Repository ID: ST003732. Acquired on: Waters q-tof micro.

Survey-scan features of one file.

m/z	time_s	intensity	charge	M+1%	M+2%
762.591	265	4.9e3	-	-	-
736.531	265	4.5e3	-	-	-
848.548	265	1.8e3	1	47	-
718.588	265	8.8e3	-	-	-
770.590	265	4.7e3	-	-	-
729.586	265	6.8e3	-	-	-
756.591	265	2.6e3	-	-	-
864.641	265	2.4e3	1	54	24
872.613	265	1.4e3	1	68	-
518.493	265	5.2e3	1	39	-
911.563	265	3.5e3	1	52	-
706.523	265	2.1e3	-	-	-
512.503	266	3.7e3	1	31	-
840.565	266	2.3e3	-	-	-
633.526	266	2.6e3	-	-	-
797.522	266	2.6e3	-	-	-
386.278	266	1.8e3	-	-	-
364.262	266	9.1e3	1	24	-
508.283	266	8.1e3	1	33	-
837.609	266	3.5e3	-	-	-
706.020	266	3.6e3	-	-	-
385.274	266	5.6e3	-	-	-
730.573	267	5.6e3	-	-	-
856.587	267	2.3e3	-	-	-
772.510	267	1.8e3	1	38	-
805.605	267	1.8e3	-	-	-
848.616	267	2.3e3	-	-	-
683.557	267	1.8e3	-	-	-
390.276	267	1.6e3	-	-	-
786.466	267	1.4e3	-	-	-
842.569	267	3.6e3	-	-	-
804.569	267	9.7e3	-	-	-
805.562	267	5.0e3	-	-	-
693.557	267	3.2e3	1	21	-
815.573	267	2.5e3	-	-	-
764.538	267	2.4e3	-	-	-
786.480	267	1.3e3	-	-	-
804.548	268	8.2e3	-	-	-
820.609	268	5.7e3	-	-	-
796.521	268	5.1e3	-	-	-
